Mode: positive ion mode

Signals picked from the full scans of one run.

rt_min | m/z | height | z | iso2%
10.50 | 382.318 | 4.3e3 | - | -
10.51 | 111.091 | 1.3e4 | 1 | -
10.51 | 138.102 | 8.9e3 | - | -
10.51 | 150.102 | 6.5e3 | - | -
10.53 | 97.075 | 7.8e3 | - | -
10.56 | 102.128 | 2.5e4 | 1 | -
10.56 | 614.546 | 6.6e3 | 1 | 16
10.57 | 185.114 | 8.3e3 | - | -
10.58 | 588.532 | 1.6e4 | 1 | -
10.58 | 301.074 | 7.0e3 | 1 | -
10.58 | 437.193 | 6.4e3 | 1 | -
10.58 | 447.904 | 3.7e3 | - | -
10.58 | 118.122 | 3.1e4 | - | -
10.58 | 669.417 | 2.9e4 | - | -
10.58 | 158.963 | 2.8e4 | - | -
10.58 | 106.059 | 2.6e4 | - | -
10.58 | 125.086 | 2.4e4 | - | -
10.58 | 361.235 | 1.9e4 | 1 | -
10.58 | 359.239 | 1.5e4 | - | -
10.58 | 121.966 | 1.3e4 | - | -
10.58 | 149.931 | 1.3e4 | - | -
10.58 | 713.442 | 1.3e4 | - | -
10.58 | 218.148 | 7.3e3 | - | -
10.58 | 123.963 | 6.6e3 | - | -
10.58 | 326.876 | 6.5e3 | - | -
10.58 | 254.138 | 5.7e3 | - | -
10.58 | 421.206 | 5.7e3 | - | -
10.58 | 441.236 | 5.4e3 | - | -
10.58 | 100.111 | 5.1e3 | - | -
10.58 | 204.122 | 4.6e3 | - | -
10.58 | 62.931 | 3.8e3 | - | -
10.58 | 191.129 | 3.8e3 | - | -
10.59 | 165.113 | 2.8e4 | - | -
10.59 | 217.104 | 1.4e4 | - | -
10.59 | 148.086 | 1.1e4 | - | -
10.59 | 463.217 | 9.7e3 | 1 | -
10.59 | 189.113 | 6.1e3 | - | -
10.59 | 162.102 | 4.7e3 | - | -
10.59 | 207.123 | 4.1e3 | - | -
10.59 | 884.589 | 1.2e4 | - | -
10.59 | 922.558 | 8.0e3 | - | -
10.60 | 858.591 | 2.9e4 | 1 | -
10.60 | 912.515 | 2.9e4 | - | -
10.60 | 856.575 | 1.8e4 | - | -
10.60 | 900.571 | 1.4e4 | - | -
10.60 | 810.887 | 9.9e3 | - | -
10.60 | 721.472 | 9.6e3 | - | -
10.60 | 855.560 | 7.3e3 | - | -
10.60 | 793.074 | 3.0e4 | 1 | -
10.60 | 198.939 | 2.9e4 | - | -
10.60 | 273.917 | 2.7e4 | - | -
10.60 | 282.903 | 2.5e4 | - | -
10.60 | 779.053 | 2.2e4 | - | -
10.60 | 764.545 | 2.0e4 | 1 | -
10.60 | 494.810 | 1.9e4 | - | -
10.60 | 805.074 | 1.8e4 | - | -
10.60 | 385.903 | 1.8e4 | - | -
10.60 | 896.536 | 1.6e4 | - | -
10.60 | 792.060 | 1.5e4 | - | -
10.60 | 772.058 | 1.4e4 | 1 | -
10.60 | 764.058 | 1.3e4 | 1 | 107
10.60 | 842.521 | 1.3e4 | - | -
10.60 | 802.517 | 1.3e4 | - | -
10.60 | 544.341 | 1.1e4 | - | -
10.60 | 417.795 | 1.1e4 | 2 | -
10.60 | 785.069 | 1.1e4 | - | -
10.60 | 216.950 | 1.1e4 | - | -
10.60 | 199.950 | 9.9e3 | - | -
10.60 | 759.053 | 9.7e3 | - | -
10.60 | 234.883 | 9.1e3 | - | -
10.60 | 385.277 | 9.0e3 | - | -
10.60 | 773.501 | 8.8e3 | - | -
10.60 | 387.275 | 7.8e3 | 2 | -
10.60 | 599.507 | 7.5e3 | - | -
10.60 | 750.043 | 7.4e3 | - | -
10.60 | 801.522 | 6.0e3 | - | -
10.60 | 866.511 | 5.6e3 | - | -
10.60 | 862.620 | 3.9e3 | - | -
10.61 | 319.195 | 3.0e4 | - | -
10.61 | 577.519 | 2.9e4 | 1 | -
10.61 | 410.763 | 2.8e4 | 2 | -
10.61 | 797.622 | 2.8e4 | - | -
10.61 | 386.758 | 2.5e4 | - | -
10.61 | 771.613 | 2.4e4 | - | -
10.61 | 416.779 | 2.4e4 | 2 | -
10.61 | 776.554 | 2.4e4 | 1 | -
10.61 | 753.543 | 2.3e4 | - | -
10.61 | 824.536 | 2.3e4 | 1 | -
10.61 | 502.323 | 2.3e4 | - | -
10.61 | 343.193 | 2.2e4 | - | -
10.61 | 700.528 | 2.2e4 | 1 | -
10.61 | 404.786 | 2.1e4 | 2 | -
10.61 | 477.755 | 2.1e4 | - | -
10.61 | 403.771 | 2.1e4 | 2 | -
10.61 | 426.320 | 2.1e4 | 2 | -
10.61 | 820.615 | 2.0e4 | 1 | -
10.61 | 339.222 | 1.9e4 | - | -
10.61 | 336.220 | 1.9e4 | - | -
10.61 | 717.582 | 1.7e4 | - | -
10.61 | 731.591 | 1.7e4 | - | -
10.61 | 548.406 | 1.7e4 | - | -
10.61 | 361.273 | 1.7e4 | - | -
10.61 | 364.261 | 1.6e4 | - | -
10.61 | 405.789 | 1.6e4 | 2 | -
10.61 | 822.640 | 1.5e4 | - | -
10.61 | 463.742 | 1.5e4 | - | -
10.61 | 870.536 | 1.5e4 | - | -
10.61 | 736.586 | 1.3e4 | - | -
10.61 | 408.771 | 1.2e4 | - | -
10.61 | 331.843 | 1.2e4 | - | -
10.61 | 346.259 | 1.1e4 | - | -
10.61 | 473.733 | 1.1e4 | - | -
10.61 | 464.348 | 1.0e4 | - | -
10.61 | 490.813 | 1.0e4 | - | -
10.61 | 690.550 | 1.0e4 | - | -
10.61 | 743.589 | 9.7e3 | - | -
10.61 | 437.785 | 9.4e3 | - | -
10.61 | 475.219 | 8.4e3 | - | -
10.61 | 450.736 | 8.2e3 | - | -
10.61 | 270.918 | 7.6e3 | - | -
10.61 | 606.557 | 7.5e3 | - | -
10.61 | 738.528 | 7.2e3 | - | -
10.61 | 369.741 | 7.2e3 | - | -
10.61 | 583.505 | 7.1e3 | - | -
10.61 | 797.073 | 7.0e3 | - | -
10.61 | 693.559 | 6.3e3 | - | -
10.61 | 798.076 | 6.2e3 | - | -
10.61 | 862.508 | 5.9e3 | - | -
10.61 | 492.344 | 4.4e3 | - | -
10.61 | 605.544 | 2.3e4 | - | -
10.61 | 472.735 | 2.1e4 | - | -
10.61 | 627.534 | 1.9e4 | 1 | -
10.61 | 394.749 | 1.9e4 | 2 | -
10.61 | 347.817 | 1.8e4 | - | -
10.61 | 476.308 | 1.6e4 | - | -
10.61 | 395.758 | 1.5e4 | 2 | -
10.61 | 242.913 | 1.4e4 | - | -
10.61 | 575.502 | 1.4e4 | 1 | -
10.61 | 716.552 | 1.3e4 | - | -
10.61 | 143.981 | 1.3e4 | - | -
10.61 | 601.517 | 1.3e4 | 1 | -
10.61 | 379.256 | 1.2e4 | - | -
10.61 | 625.521 | 1.2e4 | 1 | -
10.61 | 423.767 | 1.0e4 | - | -
10.61 | 563.535 | 9.0e3 | - | -
10.61 | 391.280 | 8.9e3 | - | -
10.61 | 382.749 | 8.2e3 | - | -
10.61 | 390.764 | 7.4e3 | - | -
10.61 | 561.522 | 7.2e3 | - | -
10.61 | 788.040 | 7.1e3 | - | -
10.61 | 629.552 | 6.6e3 | - | -
10.61 | 471.721 | 6.3e3 | - | -
10.61 | 389.722 | 5.1e3 | - | -
10.61 | 384.782 | 5.0e3 | - | -
10.61 | 609.522 | 4.9e3 | - | -
10.62 | 287.888 | 2.8e4 | - | -
10.62 | 247.891 | 2.6e4 | - | -
10.62 | 381.740 | 1.9e4 | 2 | -
10.62 | 100.956 | 1.9e4 | - | -
10.62 | 335.164 | 1.1e4 | - | -
10.62 | 223.990 | 6.7e3 | - | -
10.62 | 173.929 | 5.9e3 | - | -
10.62 | 421.226 | 5.5e3 | - | -
10.62 | 202.893 | 4.6e3 | - | -
10.62 | 327.206 | 4.3e3 | - | -
10.62 | 163.991 | 2.7e4 | - | -
10.62 | 248.897 | 1.3e4 | - | -
10.62 | 167.985 | 1.1e4 | - | -
10.62 | 299.891 | 1.1e4 | - | -
10.62 | 420.769 | 7.5e3 | - | -
10.62 | 407.254 | 5.9e3 | - | -
10.63 | 124.956 | 2.0e4 | - | -
10.63 | 953.426 | 1.9e4 | - | -
10.63 | 303.884 | 9.9e3 | - | -
10.63 | 955.426 | 9.2e3 | - | -
10.63 | 231.138 | 8.8e3 | - | -
10.63 | 971.416 | 6.9e3 | - | -
10.63 | 941.392 | 6.5e3 | - | -
10.63 | 284.917 | 3.9e3 | - | -
10.63 | 174.954 | 3.1e4 | - | -
10.63 | 369.351 | 2.4e4 | 1 | -
10.63 | 943.401 | 2.3e4 | 1 | 93
10.63 | 247.167 | 1.9e4 | - | -
10.63 | 114.965 | 1.4e4 | - | -
10.63 | 186.955 | 1.1e4 | - | -
10.63 | 99.513 | 1.1e4 | - | -
10.63 | 254.912 | 8.7e3 | - | -
10.63 | 176.953 | 7.5e3 | - | -
10.63 | 279.096 | 6.8e3 | - | -
10.63 | 969.413 | 6.5e3 | - | -
10.63 | 277.860 | 5.7e3 | - | -
10.63 | 213.888 | 5.6e3 | - | -
10.63 | 166.098 | 4.8e3 | - | -
10.63 | 217.107 | 4.8e3 | - | -
10.63 | 296.860 | 4.5e3 | - | -
10.63 | 175.096 | 4.0e3 | - | -
10.64 | 90.507 | 2.7e4 | - | -
10.64 | 225.911 | 2.3e4 | 1 | -
10.64 | 115.964 | 1.8e4 | - | -
10.64 | 133.927 | 1.5e4 | - | -
10.64 | 165.113 | 9.2e3 | - | -
10.64 | 238.943 | 8.8e3 | - | -
10.64 | 197.914 | 7.4e3 | - | -
10.64 | 243.922 | 6.7e3 | - | -
10.64 | 108.961 | 6.6e3 | - | -
10.64 | 149.082 | 6.6e3 | - | -
10.64 | 117.958 | 6.4e3 | - | -
10.64 | 266.935 | 5.4e3 | - | -
10.64 | 280.883 | 5.4e3 | - | -
10.64 | 100.510 | 4.9e3 | - | -
10.64 | 189.113 | 4.5e3 | - | -
10.64 | 263.885 | 4.2e3 | - | -
10.64 | 72.937 | 3.9e3 | - | -
10.64 | 69.994 | 3.9e3 | - | -
10.64 | 293.854 | 3.7e3 | - | -
10.64 | 184.002 | 1.6e4 | - | -
10.64 | 125.082 | 1.2e4 | - | -
10.64 | 91.505 | 1.0e4 | - | -
10.64 | 163.097 | 9.3e3 | - | -
10.64 | 127.966 | 8.0e3 | - | -
10.64 | 148.086 | 6.8e3 | - | -
10.64 | 215.927 | 5.7e3 | - | -
10.64 | 201.975 | 5.5e3 | - | -
10.64 | 101.950 | 4.3e3 | - | -
10.65 | 258.887 | 1.8e4 | - | -
10.65 | 278.891 | 1.1e4 | - | -
10.65 | 272.936 | 7.6e3 | - | -
10.65 | 90.008 | 5.1e3 | - | -
10.65 | 184.985 | 4.6e3 | - | -
10.65 | 294.861 | 4.1e3 | - | -
10.66 | 98.512 | 1.2e4 | - | -
10.66 | 136.462 | 6.3e3 | - | -
10.66 | 111.983 | 2.2e4 | - | -
10.66 | 118.065 | 1.4e4 | - | -
10.66 | 276.895 | 1.3e4 | - | -
10.66 | 248.900 | 9.3e3 | - | -
10.66 | 156.986 | 7.8e3 | - | -
10.67 | 81.520 | 3.0e4 | - | -
10.67 | 68.994 | 1.4e4 | - | -
10.67 | 61.008 | 1.0e4 | - | -
10.67 | 149.956 | 7.5e3 | - | -
10.67 | 223.990 | 5.2e3 | - | -
10.67 | 189.962 | 4.6e3 | - | -
10.68 | 247.894 | 2.0e4 | - | -
10.68 | 156.041 | 7.9e3 | - | -
10.68 | 123.040 | 1.7e4 | - | -
10.68 | 73.532 | 5.2e3 | - | -
10.69 | 275.888 | 1.6e4 | - | -
10.69 | 257.975 | 4.6e3 | - | -
10.69 | 372.870 | 4.2e3 | - | -
10.69 | 219.899 | 3.0e4 | - | -
10.69 | 392.816 | 1.3e4 | - | -
10.69 | 154.004 | 4.7e3 | - | -
10.69 | 282.907 | 3.9e3 | - | -
10.70 | 112.956 | 2.3e4 | - | -
10.70 | 151.035 | 7.1e3 | 1 | -
10.70 | 273.951 | 7.0e3 | - | -
10.70 | 231.907 | 6.0e3 | - | -
10.70 | 89.940 | 4.4e3 | - | -
10.70 | 260.922 | 2.3e4 | - | -
10.70 | 244.946 | 5.7e3 | - | -
10.70 | 256.951 | 4.8e3 | - | -
10.71 | 297.875 | 8.9e3 | - | -
10.71 | 176.971 | 8.3e3 | - | -
10.71 | 82.014 | 7.5e3 | - | -
10.71 | 56.966 | 4.9e3 | - | -
10.71 | 226.952 | 4.1e3 | - | -
10.71 | 167.013 | 2.6e4 | - | -
10.71 | 272.936 | 7.8e3 | - | -
10.71 | 167.548 | 4.7e3 | - | -
10.71 | 168.024 | 4.4e3 | - | -
10.72 | 272.933 | 8.1e3 | - | -
10.72 | 231.904 | 5.3e3 | - | -
10.72 | 260.925 | 2.4e4 | - | -
10.72 | 148.976 | 6.7e3 | - | -
10.72 | 325.870 | 4.5e3 | - | -
10.72 | 102.013 | 3.8e3 | - | -
10.73 | 208.943 | 2.9e4 | - | -
10.73 | 273.955 | 6.5e3 | - | -
10.73 | 237.907 | 6.4e3 | - | -
10.74 | 226.955 | 3.8e3 | - | -
10.75 | 236.939 | 1.1e4 | - | -
10.75 | 231.907 | 5.0e3 | - | -
10.77 | 171.992 | 1.6e4 | - | -
10.79 | 302.928 | 7.5e3 | - | -
10.81 | 261.898 | 5.0e3 | - | -
10.82 | 218.151 | 4.9e3 | 1 | -
10.83 | 218.974 | 1.3e4 | - | -
10.88 | 199.976 | 4.7e3 | - | -
10.89 | 259.895 | 8.2e3 | - | -
10.90 | 276.895 | 1.0e4 | - | -
10.90 | 297.870 | 3.7e3 | - | -
10.90 | 318.898 | 1.0e4 | - | -
10.91 | 234.946 | 7.7e3 | - | -
10.92 | 152.996 | 4.1e3 | - | -
10.93 | 287.889 | 2.2e4 | - | -
10.95 | 234.949 | 7.4e3 | - | -
10.95 | 277.867 | 4.2e3 | - | -
10.95 | 255.938 | 1.2e4 | 1 | -
10.96 | 166.469 | 5.0e3 | - | -
10.96 | 259.892 | 9.1e3 | - | -
10.96 | 145.956 | 5.0e3 | - | -
10.98 | 259.895 | 8.5e3 | - | -
10.99 | 255.942 | 1.3e4 | - | -
10.99 | 260.922 | 5.9e3 | - | -
11.00 | 334.871 | 6.1e3 | - | -
11.00 | 88.953 | 2.0e4 | - | -
11.00 | 198.940 | 1.4e4 | - | -
11.00 | 131.085 | 9.8e3 | - | -
11.00 | 100.112 | 9.0e3 | - | -
11.00 | 231.908 | 8.6e3 | - | -
11.00 | 77.039 | 8.5e3 | - | -
11.00 | 88.021 | 8.3e3 | - | -
11.00 | 350.832 | 7.9e3 | - | -
11.00 | 220.872 | 7.1e3 | - | -
11.00 | 368.845 | 5.4e3 | - | -
11.00 | 187.929 | 3.8e3 | - | -
11.01 | 200.995 | 1.2e4 | - | -
11.01 | 323.879 | 5.8e3 | - | -
11.02 | 261.898 | 5.2e3 | - | -
11.02 | 219.896 | 5.8e3 | - | -
11.03 | 295.880 | 4.3e3 | - | -
11.03 | 155.988 | 4.9e3 | - | -
11.03 | 336.908 | 4.5e3 | - | -
11.05 | 111.969 | 1.1e4 | - | -
11.05 | 259.895 | 8.0e3 | - | -
11.05 | 142.972 | 1.2e4 | - | -
11.05 | 234.946 | 6.0e3 | - | -
11.11 | 276.899 | 7.6e3 | - | -
11.11 | 305.899 | 5.5e3 | - | -
11.11 | 176.971 | 4.5e3 | - | -
11.13 | 155.976 | 5.0e3 | - | -
11.14 | 277.867 | 3.8e3 | - | -
11.15 | 260.925 | 4.7e3 | - | -
11.15 | 279.907 | 4.2e3 | - | -
11.20 | 258.887 | 5.3e3 | - | -
11.21 | 255.942 | 1.0e4 | - | -
11.22 | 276.899 | 6.1e3 | - | -
11.23 | 355.038 | 4.9e3 | - | -
11.25 | 234.946 | 4.6e3 | - | -
11.27 | 219.896 | 4.7e3 | - | -
11.29 | 234.946 | 4.2e3 | - | -
11.29 | 279.907 | 4.0e3 | - | -
11.31 | 273.951 | 1.2e4 | - | -
11.31 | 259.892 | 4.1e3 | - | -
11.32 | 142.971 | 1.1e4 | - | -
11.32 | 218.977 | 5.3e3 | - | -
11.32 | 155.975 | 4.2e3 | - | -
11.36 | 156.040 | 5.8e3 | - | -
11.36 | 279.910 | 4.1e3 | - | -
11.42 | 260.925 | 4.7e3 | - | -
11.42 | 257.979 | 4.3e3 | - | -
11.44 | 260.922 | 4.3e3 | - | -
11.48 | 261.898 | 3.9e3 | - | -
11.49 | 279.910 | 4.0e3 | - | -
11.50 | 88.952 | 2.6e4 | - | -
11.50 | 198.939 | 1.6e4 | - | -
11.50 | 77.038 | 1.5e4 | - | -
11.50 | 88.022 | 1.3e4 | - | -
11.50 | 188.919 | 1.2e4 | - | -
11.50 | 100.111 | 1.0e4 | - | -
11.50 | 220.873 | 9.0e3 | - | -
11.50 | 350.832 | 8.2e3 | - | -
11.50 | 231.907 | 7.5e3 | - | -
11.50 | 368.845 | 6.6e3 | - | -
11.50 | 187.927 | 5.3e3 | - | -
11.51 | 218.977 | 5.1e3 | - | -
11.53 | 279.907 | 4.1e3 | - | -
11.55 | 231.904 | 3.9e3 | - | -
11.56 | 273.951 | 1.3e4 | - | -
11.56 | 112.977 | 4.7e3 | - | -
11.59 | 273.955 | 1.2e4 | - | -
11.61 | 218.977 | 4.6e3 | - | -
11.61 | 279.907 | 4.1e3 | - | -
11.61 | 272.933 | 4.0e3 | - | -
11.68 | 218.974 | 4.5e3 | - | -
11.71 | 279.910 | 3.9e3 | - | -
11.72 | 112.956 | 3.9e3 | - | -
11.74 | 257.979 | 5.0e3 | - | -
11.75 | 273.955 | 1.2e4 | - | -
11.76 | 257.975 | 5.6e3 | - | -
11.78 | 236.939 | 6.0e3 | - | -
11.78 | 231.907 | 4.5e3 | - | -
11.80 | 279.910 | 3.9e3 | - | -
11.84 | 130.015 | 4.1e3 | - | -
11.84 | 279.907 | 3.8e3 | - | -
11.86 | 218.977 | 3.9e3 | - | -
11.87 | 218.974 | 4.0e3 | - | -
11.89 | 137.970 | 4.1e3 | - | -
11.89 | 231.907 | 4.5e3 | - | -
11.91 | 272.936 | 4.0e3 | - | -
11.92 | 273.951 | 1.3e4 | - | -
11.95 | 257.979 | 6.3e3 | - | -
